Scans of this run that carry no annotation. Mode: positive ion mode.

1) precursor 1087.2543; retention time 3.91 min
strong (>30%): 147.0439 303.0493
medium (5-30%): 153.0182 165.0543 291.0859 309.0965 315.0717 465.1026
weak (<5%): 119.0489

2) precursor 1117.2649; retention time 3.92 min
strong (>30%): 177.0544 303.0494
medium (5-30%): 145.0282 153.0178 321.0974 339.1068 465.1037

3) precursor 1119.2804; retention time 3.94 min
strong (>30%): 181.0493 287.0544
medium (5-30%): 167.0337 199.0598 325.0918 343.1016 449.1072

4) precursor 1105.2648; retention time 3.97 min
strong (>30%): 153.0180 181.0492 287.0545
medium (5-30%): 171.0285 297.0598 315.0704 343.1015 449.1070
weak (<5%): 127.0388

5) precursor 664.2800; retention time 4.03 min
strong (>30%): 267.0859 305.1378
medium (5-30%): 249.0754 251.0912 277.1428 323.1478 467.1912
weak (<5%): 195.0294 205.0859

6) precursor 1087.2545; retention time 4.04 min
strong (>30%): 153.0180 163.0388 287.0545
medium (5-30%): 147.0435 171.0288 297.0606 303.0508 315.0714 325.0919 449.1068
weak (<5%): 187.1895 349.2331 415.9507

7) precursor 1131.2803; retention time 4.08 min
strong (>30%): 163.0387 177.0541 303.0497
medium (5-30%): 145.0295 167.0344 181.0489 307.0814 325.0942 465.1031 950.6160
weak (<5%): 350.0061 410.8328 602.0965

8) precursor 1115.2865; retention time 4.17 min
strong (>30%): 177.0544 287.0545
medium (5-30%): 145.0282 163.0390 167.0338 321.0967 339.1077 449.1078

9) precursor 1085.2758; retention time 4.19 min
strong (>30%): 147.0439 287.0545
medium (5-30%): 165.0543 167.0336 291.0864 309.0961 449.1074
weak (<5%): 119.0492

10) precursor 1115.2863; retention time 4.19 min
strong (>30%): 163.0388 177.0544 181.0493 287.0545
medium (5-30%): 145.0282 167.0336 307.0811 325.0910 449.1077

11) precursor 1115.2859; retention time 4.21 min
strong (>30%): 147.0438 163.0387 181.0492 287.0543 303.0494
medium (5-30%): 165.0542 177.0537 199.0604 291.0849 309.0969 325.0899 343.1016 449.1072 465.1008
weak (<5%): 119.0492

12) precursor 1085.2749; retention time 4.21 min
strong (>30%): 147.0438 167.0335 287.0544
medium (5-30%): 185.0434 329.0852 449.1078
weak (<5%): 224.9878 490.3194 495.0655

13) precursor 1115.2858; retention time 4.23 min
strong (>30%): 147.0438 181.0492 303.0495
medium (5-30%): 163.0388 165.0543 287.0542 291.0841 309.0972 343.1018 465.1021

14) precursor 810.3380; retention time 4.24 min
strong (>30%): 251.0909
medium (5-30%): 195.0285 233.0803 289.1430 307.1534 451.1962
weak (<5%): 85.0289 207.1013 469.2061

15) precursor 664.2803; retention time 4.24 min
strong (>30%): 249.0752 305.1376
medium (5-30%): 205.0859 247.0960 287.1269 467.1899
weak (<5%): 261.1483

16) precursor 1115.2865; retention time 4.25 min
strong (>30%): 147.0438 181.0495 303.0493
medium (5-30%): 91.1053 163.0385 191.0702 287.0547 317.0657 465.1005 540.9426

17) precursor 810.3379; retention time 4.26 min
strong (>30%): 251.0909
medium (5-30%): 195.0285 233.0804 289.1430 307.1537 451.1961
weak (<5%): 85.0289 207.1012 469.2055

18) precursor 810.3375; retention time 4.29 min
strong (>30%): 251.0910
medium (5-30%): 195.0291 213.0401 233.0810 234.0531 289.1436 307.1549 378.7315 550.3242 724.1777
weak (<5%): 61.8981 79.0425 85.0294 125.0650 200.7816 299.6756

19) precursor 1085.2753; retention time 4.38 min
strong (>30%): 147.0438 167.0336 287.0541
medium (5-30%): 185.0442 309.0957 311.0753 329.0865 449.1060
weak (<5%): 745.7731

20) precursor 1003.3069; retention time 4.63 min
strong (>30%): 147.0438 287.0543
medium (5-30%): 165.0539 291.0853 309.0968 449.1064

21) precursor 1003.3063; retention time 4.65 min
strong (>30%): 147.0439 287.0544
medium (5-30%): 155.1903 223.0461 449.1079 579.8831
weak (<5%): 71.8989

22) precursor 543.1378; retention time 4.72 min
strong (>30%): 351.0591 497.1320
medium (5-30%): 158.9961 177.0068 185.0116 203.0225 219.0175 237.0280 243.0177 245.0330 315.0378 333.0486 383.0997
weak (<5%): 201.0071 255.0177 365.0907

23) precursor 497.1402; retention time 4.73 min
strong (>30%): 497.1384
medium (5-30%): 122.8339 130.8637 156.0841 158.9969 185.0124 219.0176 237.0265 292.8309 333.0493 351.0597

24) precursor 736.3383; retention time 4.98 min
strong (>30%): 265.0703
medium (5-30%): 223.0602 303.1221 321.1327

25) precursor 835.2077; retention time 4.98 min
strong (>30%): 287.0546
medium (5-30%): 127.0395 153.0178 179.0342 245.0450 263.0544 303.0506 305.0664 405.0619 423.0727
weak (<5%): 203.0349 331.0456

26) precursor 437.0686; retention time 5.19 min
strong (>30%): 309.0641 311.0800 327.0747 334.9732 373.0270 391.0360
medium (5-30%): 90.1194 153.1270 154.1305 181.0490 257.2191 259.0115 265.0747 275.0609 283.0844 290.9827 291.0526 293.0697 307.0492 308.9943 316.9642 322.9734 325.0576 352.9836 409.0468

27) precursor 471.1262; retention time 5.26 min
strong (>30%): 471.1256
medium (5-30%): 104.9357 217.0775 303.9773

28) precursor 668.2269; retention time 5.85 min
strong (>30%): 622.2219
medium (5-30%): 87.9354 337.6956 640.2310 668.2275

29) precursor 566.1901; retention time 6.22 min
strong (>30%): 207.1013 251.0910 307.1531 331.0469
medium (5-30%): 82.8722 263.1649 289.1417 337.6792 427.9687
weak (<5%): 217.1223 273.1261 310.6872 415.5088

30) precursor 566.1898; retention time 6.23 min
strong (>30%): 207.1011 251.0910 289.1448 307.1531 331.0471
medium (5-30%): 54.0545 243.7370 263.1636 289.1716 333.2306 483.5090

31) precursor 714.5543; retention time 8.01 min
strong (>30%): 262.2523
medium (5-30%): 272.2578 280.2644 516.4761 534.4882 573.4869
weak (<5%): 250.2525 504.4799

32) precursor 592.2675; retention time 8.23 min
strong (>30%): 592.2663
medium (5-30%): 459.2162 533.2542
weak (<5%): 231.9219 396.0773 460.2256 461.2374 492.2506 519.2349 520.2466 532.2456 560.2394 577.2394

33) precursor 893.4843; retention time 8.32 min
strong (>30%): 539.2411 893.4814
medium (5-30%): 615.2568 681.3409

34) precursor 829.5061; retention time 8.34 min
strong (>30%): 519.2930 743.4328
medium (5-30%): 159.1131 533.2708 551.2795 578.3106 591.3129 605.3318 647.3816 659.0098 701.4166 702.4269 703.3989 731.4337 783.4583 787.4147 811.4932 829.5012
weak (<5%): 164.0978 184.0720 269.8921

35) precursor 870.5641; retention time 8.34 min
strong (>30%): 870.5635
medium (5-30%): 519.2371 520.2468 531.2373 533.2567 548.2782 591.2601 592.2659
weak (<5%): 407.6626 450.0446 459.2168 460.2242 492.2493 532.2426 533.6454 560.2406 593.2737 838.5373

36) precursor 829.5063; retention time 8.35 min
strong (>30%): 519.2921 703.4066 743.4330 783.4658 829.5078
medium (5-30%): 185.7863 224.2384 551.2814 633.3618 647.3764 661.3976 701.4205 702.4254 720.9775 728.0924 731.4307 741.4520 742.4498 811.4899
weak (<5%): 73.1077 78.0792 83.0112 92.0281 102.9952

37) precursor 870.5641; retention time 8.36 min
strong (>30%): 870.5634
medium (5-30%): 519.2389 520.2457 531.2394 533.2540 548.2800 591.2610 592.2673
weak (<5%): 184.0726 459.2158 460.2267 492.2522 503.2417 532.2512 548.3549 560.2413 593.2750 651.8761 795.6413 838.5392

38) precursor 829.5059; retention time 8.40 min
strong (>30%): 519.2928 703.4016 743.4337 783.4648 829.5049
medium (5-30%): 184.0727 371.1660 465.2074 533.2696 551.2804 591.3116 633.3628 647.3743 661.3936 701.4221 741.4525 742.4537 755.4694 783.3321 811.5009
weak (<5%): 243.0835 463.2330 463.9120 505.2367 660.6989 759.4681 771.4688

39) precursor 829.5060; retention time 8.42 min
strong (>30%): 519.2920 703.4004 743.4340 783.4614 829.5052
medium (5-30%): 184.0742 220.9227 288.7812 315.1075 336.2672 373.1112 465.2058 505.2455 533.2716 551.2894 589.2454 591.3149 647.3741 661.3842 701.4238 741.4525 742.4615 759.4616 811.4988

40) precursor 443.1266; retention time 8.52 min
strong (>30%): 289.9740 307.9849 346.0362
medium (5-30%): 284.9696 302.0470 331.0012
weak (<5%): 124.1463 279.0314 323.0231

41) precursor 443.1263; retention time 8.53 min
strong (>30%): 289.9739 307.9849 346.0371
medium (5-30%): 284.9688 297.0427 331.0002 364.0459
weak (<5%): 82.8669 248.9505 333.0248 362.6771 396.3702

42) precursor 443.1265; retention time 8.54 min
strong (>30%): 289.9744 307.9842 346.0368
medium (5-30%): 279.0318 289.9444 302.0461 317.0815 331.0006 364.0453
weak (<5%): 206.2409 288.2319

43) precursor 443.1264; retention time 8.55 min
strong (>30%): 289.9737 307.9844 346.0380
medium (5-30%): 95.1231 284.9684 331.0002 367.0862 387.0643

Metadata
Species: Adromischus cristatus
Instrument: Orbitrap Fusion
Material: flower
Setting: botanical garden, adult live plants
Study: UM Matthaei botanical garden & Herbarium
